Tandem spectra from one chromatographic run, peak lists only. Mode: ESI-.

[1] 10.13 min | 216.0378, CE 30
m/z:
216.038; 86.008; 199.025; 171.102; 176.995; 197.003; 194.986; 131.012; 87.005; 85.013; 152.996; 130.017; 128.995; 113.095; 105.016; 59.012; 79.967
Intensity:
100; 11; 7; 6; 6; 5; 5; 4; 4; 4; 3; 3; 3; 3; 3; 2; 2

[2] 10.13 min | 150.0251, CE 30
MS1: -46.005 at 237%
m/z:
105.016; 104.020; 131.012; 130.015; 136.132
Intensity:
100; 56; 24; 19; 9

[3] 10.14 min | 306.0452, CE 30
m/z:
175.019; 174.024; 288.033; 287.040; 262.038; 131.012; 289.033; 173.027; 130.015; 244.026; 245.023; 263.035; 181.008; 218.031; 220.983; 201.013; 219.027; 306.048; 72.092; 192.990; 264.988; 224.997
Intensity:
100; 95; 71; 23; 22; 20; 20; 15; 14; 12; 11; 8; 7; 7; 6; 5; 5; 5; 4; 4; 4; 4

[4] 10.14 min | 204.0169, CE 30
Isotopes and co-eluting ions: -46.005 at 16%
m/z:
158.011; 159.008; 131.012; 130.017; 157.015; 171.102; 129.020; 175.019; 164.996; 174.024; 204.017; 161.022; 116.995; 148.026; 185.002; 160.027; 182.986
Intensity:
100; 94; 22; 20; 12; 7; 4; 3; 3; 3; 2; 2; 2; 2; 1; 1; 1

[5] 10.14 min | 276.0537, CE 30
m/z:
131.012; 130.017; 192.990; 145.028; 144.032; 232.048; 233.043; 212.996; 216.990; 258.042; 244.026; 276.055; 231.052; 129.020; 190.992; 143.035; 218.031; 72.938; 170.986; 234.978; 112.984
Intensity:
100; 69; 50; 43; 33; 26; 14; 11; 9; 8; 7; 7; 6; 5; 4; 4; 4; 3; 3; 3; 3

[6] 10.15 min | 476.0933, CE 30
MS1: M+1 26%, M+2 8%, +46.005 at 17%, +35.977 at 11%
m/z:
167.972; 145.991; 229.134; 298.155; 398.116; 102.984; 58.995; 223.016; 324.096; 189.029; 123.983; 168.974; 102.001; 132.871
Intensity:
100; 25; 9; 5; 4; 4; 4; 4; 3; 2; 2; 2; 2; 2

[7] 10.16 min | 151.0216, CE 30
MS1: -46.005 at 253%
m/z:
105.016; 131.012; 70.961; 104.020; 107.049
Intensity:
100; 22; 15; 14; 8

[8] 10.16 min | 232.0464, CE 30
m/z:
232.047; 102.004; 101.004; 210.999; 112.984; 68.994; 212.996; 190.992; 87.005; 192.990; 146.081; 103.001; 86.009; 59.012; 99.924; 204.991; 116.995; 166.992; 164.994; 185.002; 145.028
Intensity:
100; 12; 11; 8; 8; 8; 7; 6; 6; 6; 5; 5; 3; 3; 3; 3; 3; 3; 3; 3; 2

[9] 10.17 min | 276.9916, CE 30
m/z:
131.012; 192.990; 145.028; 130.017; 233.042; 144.031; 232.047; 212.995; 216.990; 236.997; 258.045; 146.011; 259.039; 245.023; 193.993; 256.983; 173.021
Intensity:
100; 79; 48; 29; 24; 16; 16; 14; 10; 8; 5; 4; 4; 3; 3; 3; 2

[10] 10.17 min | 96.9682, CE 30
m/z:
78.957; 79.956; 72.940
Intensity:
100; 8; 2

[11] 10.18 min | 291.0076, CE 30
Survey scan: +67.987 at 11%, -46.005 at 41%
m/z:
186.997; 207.005; 130.015; 131.012; 145.028; 166.992; 218.031; 230.988; 217.033; 204.988; 270.980; 245.027; 244.029; 261.044; 246.027; 182.986; 262.039; 227.011; 129.020
Intensity:
100; 49; 31; 30; 17; 14; 12; 11; 7; 7; 7; 7; 7; 6; 6; 6; 5; 5; 5

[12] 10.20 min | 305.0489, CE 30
m/z:
174.024; 287.039; 175.019; 288.033; 173.027; 220.984; 262.038; 181.008; 130.016; 261.042; 201.013; 244.026; 154.992; 131.012; 244.983; 264.992; 243.031; 286.041; 218.031; 129.020; 224.997; 216.990
Intensity:
100; 47; 42; 39; 38; 19; 16; 16; 15; 13; 13; 12; 12; 12; 10; 9; 8; 8; 7; 6; 5; 5

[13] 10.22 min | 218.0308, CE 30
m/z:
218.031; 87.005; 173.025; 200.020; 172.027; 86.009; 198.998; 201.016; 178.993; 131.012; 170.986; 71.100; 145.027; 112.984; 197.003; 135.006; 130.017
Intensity:
100; 7; 3; 2; 2; 2; 2; 2; 1; 1; 1; 1; 1; 1; 1; 1; 1

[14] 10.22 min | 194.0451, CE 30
m/z:
106.065; 150.056; 130.991; 175.000; 194.047; 154.992; 107.069; 130.015; 72.939; 176.018; 166.992; 151.058; 152.996; 177.015; 174.005
Intensity:
100; 58; 26; 9; 7; 7; 5; 4; 3; 3; 3; 3; 3; 2; 2

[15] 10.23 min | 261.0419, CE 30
m/z:
130.017; 131.012; 129.020; 218.031; 217.036; 243.031; 261.043; 244.029; 219.027; 216.038; 220.983; 242.035
Intensity:
100; 61; 26; 25; 16; 9; 9; 8; 4; 2; 2; 2

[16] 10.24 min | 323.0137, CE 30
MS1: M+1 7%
m/z:
198.998; 127.086; 219.005; 245.129; 242.988; 239.010; 214.991; 192.987; 222.981; 178.993; 117.033; 254.986; 230.935; 78.957
Intensity:
100; 97; 91; 51; 18; 16; 13; 13; 11; 11; 8; 7; 7; 6

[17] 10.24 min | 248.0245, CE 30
m/z:
218.031; 202.020; 174.022; 219.026; 203.015; 175.019; 131.013; 217.033; 228.990; 176.997; 112.985; 173.027; 201.021; 130.015; 209.002; 115.020; 220.030; 188.997; 87.005; 226.995; 182.988; 103.000
Intensity:
100; 67; 56; 53; 50; 38; 29; 24; 17; 16; 15; 15; 13; 12; 12; 11; 10; 8; 7; 7; 7; 7

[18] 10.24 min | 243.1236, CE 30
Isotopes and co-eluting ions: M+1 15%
m/z:
225.113; 243.124; 181.122; 207.104; 99.007; 182.988; 199.134; 174.956; 202.993; 146.959; 222.981; 116.995; 128.996; 226.115; 92.995; 194.986; 154.992; 152.996; 148.919; 200.138; 123.934; 125.008
Intensity:
100; 80; 18; 16; 15; 15; 14; 13; 11; 10; 9; 8; 8; 8; 5; 4; 4; 4; 4; 3; 3; 3

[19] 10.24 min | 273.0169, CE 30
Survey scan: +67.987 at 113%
m/z:
169.008; 232.982; 189.014; 252.990; 129.020; 130.017; 166.992; 180.988; 212.999; 204.988; 192.992; 143.035; 241.041; 208.985; 60.012; 200.113; 164.996; 71.096
Intensity:
100; 77; 56; 39; 36; 36; 26; 22; 21; 20; 19; 17; 16; 15; 15; 15; 14; 14

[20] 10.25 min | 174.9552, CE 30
m/z:
146.959; 174.956; 118.965; 154.992; 160.976; 135.004
Intensity:
100; 10; 9; 7; 4; 1

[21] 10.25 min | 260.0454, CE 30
m/z:
130.017; 129.020; 217.036; 131.012; 243.031; 218.031; 216.038; 260.047; 242.035; 128.024; 154.991; 220.983; 174.997; 192.990; 240.992; 199.001
Intensity:
100; 60; 29; 27; 12; 10; 9; 8; 7; 5; 4; 3; 2; 2; 1; 1

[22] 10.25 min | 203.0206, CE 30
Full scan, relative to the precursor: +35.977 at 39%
m/z:
158.011; 157.015; 130.017; 129.020; 174.022; 182.988; 131.012; 116.995; 173.027; 160.027; 154.992; 156.018; 75.004
Intensity:
100; 33; 19; 7; 4; 4; 4; 3; 2; 2; 2; 2; 1

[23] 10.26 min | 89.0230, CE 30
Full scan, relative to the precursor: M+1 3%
m/z:
89.023; 71.071; 76.675; 55.609; 51.534
Intensity:
100; 6; 4; 3; 3

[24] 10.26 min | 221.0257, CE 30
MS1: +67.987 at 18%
m/z:
175.019; 174.024; 154.992; 89.003; 131.012; 137.000; 185.874; 181.008; 113.001; 130.017; 200.997; 176.018; 92.995; 71.954; 88.008; 203.015; 156.991; 145.028; 191.017; 161.003; 165.947
Intensity:
100; 30; 24; 24; 23; 20; 16; 11; 10; 10; 9; 8; 8; 7; 7; 7; 6; 6; 6; 6; 5

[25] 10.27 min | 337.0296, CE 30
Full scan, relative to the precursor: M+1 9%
m/z:
232.983; 213.014; 193.008; 204.988; 252.990; 186.997; 188.997; 233.987; 197.769; 255.745; 201.259; 282.050; 119.992; 328.806
Intensity:
100; 73; 65; 47; 27; 21; 16; 13; 13; 13; 12; 12; 12; 11

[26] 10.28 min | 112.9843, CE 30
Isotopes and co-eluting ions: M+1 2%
m/z:
68.994; 112.984; 71.879; 92.995
Intensity:
100; 5; 2; 2

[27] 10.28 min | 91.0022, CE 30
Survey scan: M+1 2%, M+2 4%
m/z:
70.204; 68.113; 59.321; 63.961; 69.389; 60.176
Intensity:
100; 25; 24; 21; 20; 20

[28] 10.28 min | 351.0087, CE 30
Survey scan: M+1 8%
m/z:
226.995; 246.999; 219.027; 206.987; 218.031; 198.998; 267.005; 187.016; 314.027; 181.008; 176.072; 80.925; 128.116
Intensity:
100; 97; 51; 42; 29; 25; 19; 15; 15; 14; 14; 13; 11

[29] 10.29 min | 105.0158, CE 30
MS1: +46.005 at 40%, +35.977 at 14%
m/z:
71.115; 97.723; 61.364; 88.108; 72.368; 79.215
Intensity:
100; 35; 34; 27; 26; 25

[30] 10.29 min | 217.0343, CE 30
m/z:
217.033; 87.005; 86.009; 200.019; 172.027; 176.997; 199.025; 130.017; 197.003; 171.030; 144.031; 85.013; 174.022; 149.001; 129.018; 152.996; 80.894; 72.940; 105.854
Intensity:
100; 7; 6; 4; 4; 2; 2; 1; 1; 1; 1; 1; 1; 1; 1; 1; 1; 1; 1

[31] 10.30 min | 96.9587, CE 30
m/z:
96.958; 78.957; 79.956; 95.095; 75.039
Intensity:
100; 57; 5; 1; 1

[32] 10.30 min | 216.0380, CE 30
m/z:
216.039; 86.008; 197.003; 199.022; 166.992; 176.997; 194.986; 152.996; 171.102; 65.989; 85.013; 93.104
Intensity:
100; 16; 6; 6; 5; 4; 4; 4; 3; 3; 3; 2

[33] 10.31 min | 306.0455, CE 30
m/z:
175.019; 174.022; 288.034; 287.039; 131.012; 289.032; 262.039; 244.028; 130.017; 154.992; 220.983; 173.027; 263.035; 244.983; 218.031; 261.044; 243.031; 181.008; 266.988; 192.990; 219.027; 72.092
Intensity:
100; 96; 70; 25; 24; 24; 17; 14; 13; 9; 8; 8; 7; 7; 6; 6; 6; 5; 4; 4; 4; 4

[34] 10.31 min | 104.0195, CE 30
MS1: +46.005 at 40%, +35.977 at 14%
m/z:
72.145
Intensity:
100

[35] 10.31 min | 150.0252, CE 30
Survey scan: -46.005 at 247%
m/z:
105.016; 104.019; 131.012; 130.015; 72.938; 74.914
Intensity:
100; 68; 36; 17; 10; 8

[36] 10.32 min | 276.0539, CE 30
m/z:
131.012; 130.017; 192.990; 145.028; 144.031; 232.048; 212.996; 233.042; 231.048; 258.045; 276.055; 129.020; 216.990; 244.026; 143.035; 236.997; 259.039; 257.050; 146.011; 162.998; 174.007; 108.050
Intensity:
100; 72; 57; 52; 31; 23; 16; 16; 7; 7; 7; 6; 6; 6; 5; 4; 4; 4; 3; 2; 2; 2

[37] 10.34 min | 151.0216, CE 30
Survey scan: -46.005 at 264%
m/z:
105.016; 131.012; 70.963; 104.020; 107.847; 122.951; 130.017
Intensity:
100; 21; 17; 12; 7; 7; 7

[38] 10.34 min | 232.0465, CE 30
m/z:
232.047; 102.004; 190.992; 101.004; 112.984; 68.994; 210.999; 212.996; 87.005; 192.990; 146.081; 103.000; 164.996; 115.919; 116.995; 173.001; 166.992; 212.003; 76.109
Intensity:
100; 10; 7; 7; 7; 7; 6; 6; 6; 5; 5; 5; 4; 4; 3; 3; 3; 2; 2

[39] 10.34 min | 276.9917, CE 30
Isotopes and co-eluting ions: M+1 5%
m/z:
131.012; 192.990; 145.028; 130.017; 233.042; 212.995; 144.031; 216.991; 232.047; 236.997; 258.042; 259.039; 146.011; 244.029; 256.983; 188.994; 245.023; 162.998; 261.986; 84.960; 246.856; 50.015
Intensity:
100; 92; 48; 29; 20; 19; 16; 14; 14; 8; 7; 6; 5; 4; 4; 3; 3; 3; 2; 2; 2; 2

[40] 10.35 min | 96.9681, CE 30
m/z:
78.957; 79.956; 72.938; 58.038
Intensity:
100; 8; 2; 1

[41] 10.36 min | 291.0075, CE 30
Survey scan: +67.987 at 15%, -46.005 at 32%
m/z:
186.999; 207.004; 130.017; 131.012; 230.988; 145.028; 129.020; 204.988; 261.040; 166.992; 218.031; 250.994; 244.029; 217.036; 210.982; 271.001; 245.027; 144.031; 227.011; 82.070; 111.005; 83.918
Intensity:
100; 71; 38; 34; 17; 15; 13; 12; 11; 11; 10; 10; 10; 9; 8; 8; 7; 7; 6; 5; 4; 4

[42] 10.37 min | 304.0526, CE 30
m/z:
174.024; 173.027; 287.039; 286.041; 220.983; 201.013; 154.992; 130.015; 175.019; 244.983; 264.992; 261.040; 198.998; 181.006; 243.031; 192.987; 172.030; 219.005; 260.046; 129.018; 72.939; 178.990
Intensity:
100; 93; 68; 64; 36; 23; 22; 22; 21; 20; 18; 17; 16; 16; 15; 14; 12; 11; 11; 10; 9; 9

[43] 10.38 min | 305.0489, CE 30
m/z:
174.024; 287.040; 175.019; 288.033; 173.027; 220.984; 130.017; 262.038; 261.044; 131.012; 154.991; 201.013; 244.029; 181.008; 244.983; 286.041; 192.987; 264.992; 243.031; 224.997; 216.990; 129.020
Intensity:
100; 54; 43; 38; 36; 23; 17; 15; 13; 13; 12; 12; 11; 10; 10; 8; 7; 7; 6; 6; 5; 3

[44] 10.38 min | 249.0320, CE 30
m/z:
249.033; 219.026; 203.015; 175.019; 218.031; 93.033; 228.990; 131.012; 174.024; 202.019; 188.997; 118.992; 209.002; 182.988; 221.027; 164.996; 103.000; 130.017; 112.985; 232.047; 87.005; 157.008
Intensity:
100; 18; 16; 11; 10; 9; 7; 5; 5; 5; 4; 3; 2; 1; 1; 1; 1; 1; 1; 1; 1; 1

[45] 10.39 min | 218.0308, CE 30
m/z:
218.031; 87.005; 173.025; 86.008; 200.020; 172.027; 201.016; 170.986; 198.998; 178.993; 130.015; 144.033; 131.012; 145.028
Intensity:
100; 7; 3; 3; 2; 2; 1; 1; 1; 1; 1; 1; 1; 1

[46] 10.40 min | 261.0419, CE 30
m/z:
130.017; 131.012; 218.031; 129.020; 217.036; 261.043; 243.031; 244.029; 219.026; 220.983; 216.038; 242.035; 154.992
Intensity:
100; 61; 27; 26; 17; 9; 9; 8; 3; 3; 3; 1; 1

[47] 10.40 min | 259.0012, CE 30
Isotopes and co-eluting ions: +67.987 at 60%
m/z:
129.020; 130.017; 174.997; 216.039; 217.033; 154.992; 128.023; 242.035; 131.012; 238.992; 192.990; 173.081; 218.987; 198.998; 241.038; 170.988; 215.042; 217.994; 62.987; 87.065; 165.074; 230.985
Intensity:
100; 82; 43; 29; 19; 17; 15; 15; 9; 9; 8; 7; 6; 5; 5; 4; 4; 4; 3; 3; 3; 3

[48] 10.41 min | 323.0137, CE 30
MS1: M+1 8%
m/z:
198.998; 219.005; 239.010; 262.995; 242.988; 214.994; 78.958; 178.993; 222.981; 197.003; 259.019; 216.990; 85.940
Intensity:
100; 97; 31; 25; 23; 14; 11; 10; 8; 7; 7; 6; 5

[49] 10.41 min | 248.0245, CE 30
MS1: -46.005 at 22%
m/z:
218.031; 202.020; 219.026; 174.024; 203.015; 175.019; 217.033; 131.012; 176.997; 228.990; 130.017; 201.021; 93.033; 206.987; 188.997; 115.020; 209.002; 220.030; 226.995; 94.994; 112.985; 118.992
Intensity:
100; 64; 51; 49; 38; 31; 23; 18; 17; 16; 15; 14; 14; 13; 13; 11; 10; 10; 10; 9; 9; 9

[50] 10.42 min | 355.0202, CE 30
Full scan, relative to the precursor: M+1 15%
m/z:
231.005; 210.999; 251.013; 204.988; 270.984; 190.992; 254.990; 274.992; 194.986; 69.049
Intensity:
100; 74; 26; 13; 12; 9; 8; 7; 6; 5

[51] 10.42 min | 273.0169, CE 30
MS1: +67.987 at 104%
m/z:
169.008; 232.982; 129.020; 130.015; 192.992; 252.990; 189.014; 204.988; 180.988; 142.991; 208.985; 144.031; 92.995; 212.996; 98.103; 128.022; 239.966; 166.992; 236.210; 100.936
Intensity:
100; 67; 37; 31; 28; 24; 22; 21; 20; 20; 19; 19; 13; 13; 12; 12; 10; 10; 10; 9

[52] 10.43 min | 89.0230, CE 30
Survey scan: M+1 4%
m/z:
89.023; 71.012; 69.882; 55.965
Intensity:
100; 4; 3; 3

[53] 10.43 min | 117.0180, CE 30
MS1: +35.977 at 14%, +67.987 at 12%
m/z:
73.028; 99.924; 52.048
Intensity:
100; 31; 21

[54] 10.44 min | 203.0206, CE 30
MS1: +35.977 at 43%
m/z:
158.011; 157.015; 130.017; 129.020; 182.988; 174.024; 116.994; 131.012; 160.027; 173.027; 154.992; 75.004; 87.005
Intensity:
100; 35; 22; 7; 4; 4; 3; 3; 2; 2; 2; 1; 1

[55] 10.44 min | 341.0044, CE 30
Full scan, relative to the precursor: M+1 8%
m/z:
216.990; 236.996; 257.003; 214.991; 71.952; 238.000; 217.991; 134.004
Intensity:
100; 91; 16; 7; 6; 6; 6; 5

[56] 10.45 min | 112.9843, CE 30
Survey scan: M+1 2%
m/z:
68.994; 112.985; 69.998; 67.056
Intensity:
100; 6; 2; 1

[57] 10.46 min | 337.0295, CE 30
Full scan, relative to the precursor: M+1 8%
m/z:
232.985; 213.014; 193.008; 252.990; 204.988; 186.997; 257.007; 173.001; 276.748; 272.996; 251.917; 54.966; 98.062; 67.074
Intensity:
100; 54; 33; 30; 26; 18; 13; 11; 11; 11; 10; 10; 9; 9

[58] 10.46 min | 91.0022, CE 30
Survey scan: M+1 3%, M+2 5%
m/z:
57.813; 75.933
Intensity:
100; 98

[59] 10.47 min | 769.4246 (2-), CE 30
m/z:
739.420; 238.157; 739.917; 754.422; 754.917; 680.875; 226.157; 624.331; 624.836; 740.411; 270.148; 448.294; 769.424; 730.905; 480.287; 681.380; 745.425; 1208.684; 1404.776; 726.417; 745.909; 595.828
Intensity:
100; 97; 72; 66; 53; 43; 40; 40; 29; 29; 27; 25; 22; 21; 20; 20; 19; 18; 17; 15; 15; 13

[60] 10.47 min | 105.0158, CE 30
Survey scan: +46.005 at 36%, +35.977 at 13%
m/z:
71.113; 54.514; 93.914; 95.404; 71.289
Intensity:
100; 35; 35; 33; 30

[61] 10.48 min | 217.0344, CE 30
m/z:
217.036; 87.005; 86.008; 172.027; 200.019; 199.022; 197.003; 176.997; 144.031; 152.996; 131.012; 130.015; 171.032; 110.922; 149.001; 133.009
Intensity:
100; 7; 6; 4; 3; 2; 2; 2; 1; 1; 1; 1; 1; 1; 1; 1

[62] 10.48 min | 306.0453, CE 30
m/z:
175.019; 174.024; 288.033; 131.012; 262.038; 287.039; 289.034; 244.028; 130.016; 173.027; 245.023; 263.035; 181.008; 218.031; 220.983; 261.044; 154.992; 266.988; 264.992; 243.031; 92.995; 201.013
Intensity:
100; 94; 71; 24; 22; 18; 16; 15; 15; 11; 8; 8; 7; 6; 6; 5; 5; 5; 4; 4; 4; 4

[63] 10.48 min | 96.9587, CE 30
m/z:
96.958; 78.957; 79.956
Intensity:
100; 57; 4

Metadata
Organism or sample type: Homo sapiens
Acquired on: Agilent 6545 QTOF
Preparation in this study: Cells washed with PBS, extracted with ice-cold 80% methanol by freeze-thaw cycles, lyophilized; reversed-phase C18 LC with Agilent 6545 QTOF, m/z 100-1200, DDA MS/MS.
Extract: 80% methanol
Genotype: control (empty vector)
Material: breast cancer cells
Strain: MDA-MB-231
Sample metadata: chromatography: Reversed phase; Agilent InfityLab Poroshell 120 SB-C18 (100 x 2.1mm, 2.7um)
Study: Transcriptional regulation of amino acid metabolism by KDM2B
